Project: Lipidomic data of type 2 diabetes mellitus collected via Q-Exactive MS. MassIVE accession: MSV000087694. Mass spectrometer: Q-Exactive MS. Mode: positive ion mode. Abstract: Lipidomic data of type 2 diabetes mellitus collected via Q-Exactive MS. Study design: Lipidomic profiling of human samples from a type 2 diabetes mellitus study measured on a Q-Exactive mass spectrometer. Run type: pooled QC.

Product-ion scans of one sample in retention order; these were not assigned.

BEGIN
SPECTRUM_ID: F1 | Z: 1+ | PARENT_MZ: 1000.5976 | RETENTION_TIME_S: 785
86.0969;178
124.9997;102
184.0730;999
806.5678;277
807.5707;60
END

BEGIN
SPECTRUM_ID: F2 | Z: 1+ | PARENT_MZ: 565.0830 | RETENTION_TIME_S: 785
89.0601;67
92.0211;28
116.9680;592
118.9837;45
133.0855;38
134.9781;22
159.0149;34
161.0302;21
184.8557;25
192.8969;21
195.0358;999
196.0394;24
268.9490;76
310.9963;46
329.0069;98
353.0430;28
371.0536;676
372.0576;42
END

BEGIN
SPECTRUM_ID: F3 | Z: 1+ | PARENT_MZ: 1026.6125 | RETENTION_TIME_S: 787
86.0969;176
124.9997;108
184.0730;999
185.0764;21
832.5833;311
833.5878;62
END

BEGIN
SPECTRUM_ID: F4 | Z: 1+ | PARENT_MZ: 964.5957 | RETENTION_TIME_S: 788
86.0969;192
92.0222;46
125.0000;81
146.9818;35
184.0731;999
770.5693;266
771.5662;42
828.5557;60
END

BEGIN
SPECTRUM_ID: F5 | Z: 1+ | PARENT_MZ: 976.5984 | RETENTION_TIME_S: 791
86.0969;146
116.9681;67
124.9998;97
184.0731;999
195.0359;91
782.5682;290
783.5701;63
END

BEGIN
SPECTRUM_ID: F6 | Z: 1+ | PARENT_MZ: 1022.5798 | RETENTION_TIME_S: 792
71.0734;25
86.0969;203
91.0545;31
92.0569;21
92.0619;34
95.0860;36
119.0857;25
131.0851;24
146.9815;425
184.0736;93
203.0506;21
623.5010;30
645.4826;392
646.4797;33
769.4774;147
828.3956;28
828.5509;999
829.5478;184
END

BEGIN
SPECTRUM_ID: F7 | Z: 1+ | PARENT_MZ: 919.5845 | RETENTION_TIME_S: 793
71.0737;49
86.0969;299
146.9815;328
502.4947;25
542.4896;753
543.4918;99
666.4821;292
667.4772;29
725.5552;999
726.5575;164
END

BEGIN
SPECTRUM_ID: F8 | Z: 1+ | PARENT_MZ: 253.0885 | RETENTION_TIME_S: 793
59.0611;999
61.8859;20
95.0860;28
108.9267;865
116.9681;737
126.9370;190
132.9626;250
150.9559;45
155.8332;24
168.9836;594
193.0021;54
195.0357;450
211.0302;37
END

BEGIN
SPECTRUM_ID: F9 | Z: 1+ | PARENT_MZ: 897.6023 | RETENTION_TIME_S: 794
86.0969;143
124.9998;80
184.0731;999
703.5737;140
704.5761;21
END

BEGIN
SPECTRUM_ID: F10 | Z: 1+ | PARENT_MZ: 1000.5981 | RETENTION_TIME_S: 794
86.0969;187
124.9998;104
184.0731;999
185.0767;23
806.5681;308
807.5700;69
END

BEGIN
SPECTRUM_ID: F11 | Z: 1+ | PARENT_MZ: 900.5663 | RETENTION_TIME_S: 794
86.0969;151
87.1003;22
124.9999;73
184.0730;999
185.0767;114
186.0773;42
705.5792;54
706.5348;125
707.5369;28
END

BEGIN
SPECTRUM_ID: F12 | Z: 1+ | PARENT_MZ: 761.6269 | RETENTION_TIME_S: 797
60.0814;27
86.0968;139
92.0189;22
124.9996;77
184.0731;999
185.0764;35
703.5725;109
704.5733;28
END

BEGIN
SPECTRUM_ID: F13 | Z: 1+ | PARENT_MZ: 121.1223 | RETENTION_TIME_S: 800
53.0030;999
59.0499;651
60.0451;623
60.0532;726
61.0291;259
61.0402;99
67.9900;101
93.0451;97
END

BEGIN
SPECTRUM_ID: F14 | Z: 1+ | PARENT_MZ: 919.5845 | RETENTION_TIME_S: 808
71.0735;23
86.0969;249
146.9814;298
542.4905;676
543.4910;120
666.4812;264
667.4772;26
725.5555;999
725.7467;22
726.5568;178
END

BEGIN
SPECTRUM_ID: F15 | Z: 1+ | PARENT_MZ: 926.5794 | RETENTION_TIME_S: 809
86.0969;156
124.9998;76
184.0731;999
732.5533;220
733.5521;38
END

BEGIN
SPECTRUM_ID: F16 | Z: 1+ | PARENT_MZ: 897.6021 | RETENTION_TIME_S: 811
86.0969;132
124.9998;80
184.0730;999
703.5737;156
704.5773;28
END

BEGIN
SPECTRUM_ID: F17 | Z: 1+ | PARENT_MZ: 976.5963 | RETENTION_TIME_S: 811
86.0969;164
124.9998;95
184.0731;999
782.5682;280
783.5705;45
END

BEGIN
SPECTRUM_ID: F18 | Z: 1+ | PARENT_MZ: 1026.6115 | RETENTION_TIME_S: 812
86.0969;164
92.0206;43
124.9999;112
184.0731;999
185.0764;23
832.5837;353
833.5921;45
END

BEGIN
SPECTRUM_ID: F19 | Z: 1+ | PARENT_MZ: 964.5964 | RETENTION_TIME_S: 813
86.0969;156
124.9997;91
184.0732;999
770.5681;280
771.5701;50
END

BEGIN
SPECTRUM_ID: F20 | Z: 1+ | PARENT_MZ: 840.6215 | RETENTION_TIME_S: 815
60.0815;28
86.0969;171
124.9998;86
184.0730;999
782.5681;153
783.5740;31
END

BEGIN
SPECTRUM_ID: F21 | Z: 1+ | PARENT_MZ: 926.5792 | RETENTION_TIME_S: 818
86.0969;138
92.0238;34
124.9997;87
184.0731;999
185.0768;20
732.5516;214
733.5602;53
END

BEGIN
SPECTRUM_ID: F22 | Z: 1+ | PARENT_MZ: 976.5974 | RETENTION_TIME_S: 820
86.0968;178
124.9997;103
184.0729;999
185.0764;20
782.5675;266
783.5706;59
END

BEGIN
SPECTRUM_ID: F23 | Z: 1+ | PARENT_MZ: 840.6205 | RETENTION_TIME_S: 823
60.0815;30
86.0969;152
124.9997;76
184.0730;999
782.5680;156
783.5709;30
END

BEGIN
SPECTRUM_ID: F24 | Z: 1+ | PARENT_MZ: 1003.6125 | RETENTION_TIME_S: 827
86.0969;181
98.9845;29
124.9998;106
184.0731;999
185.0768;63
808.5840;168
809.5873;153
END

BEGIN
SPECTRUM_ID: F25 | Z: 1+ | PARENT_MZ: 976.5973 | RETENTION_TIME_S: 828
86.0969;170
124.9998;99
184.0730;999
782.5681;282
783.5710;48
END

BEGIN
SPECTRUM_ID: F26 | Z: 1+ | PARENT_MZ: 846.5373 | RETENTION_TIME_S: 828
71.0735;158
73.0291;33
79.0545;29
86.0969;839
92.0201;224
92.0261;55
94.0607;35
99.9692;33
162.9553;528
184.0732;304
436.5136;40
505.4348;37
642.8425;40
787.4643;402
846.5374;999
END

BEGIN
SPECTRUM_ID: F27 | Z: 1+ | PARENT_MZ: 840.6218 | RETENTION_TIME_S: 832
60.0816;35
86.0969;152
124.9997;68
184.0731;999
185.0768;20
782.5685;172
783.5723;34
END

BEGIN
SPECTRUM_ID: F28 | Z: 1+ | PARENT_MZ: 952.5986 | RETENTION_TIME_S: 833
86.0969;161
124.9998;95
184.0731;999
758.5676;277
759.5724;64
END

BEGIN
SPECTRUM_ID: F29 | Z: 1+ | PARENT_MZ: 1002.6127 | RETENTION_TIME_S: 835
86.0969;172
124.9997;101
184.0730;999
808.5836;272
809.5865;56
END

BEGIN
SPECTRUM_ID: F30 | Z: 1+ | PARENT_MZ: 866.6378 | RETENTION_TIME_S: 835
60.0814;28
67.0549;30
71.0861;23
81.0704;30
86.0969;149
95.0859;31
124.9997;81
184.0730;999
604.5348;27
605.5413;62
808.5848;162
809.5872;39
END
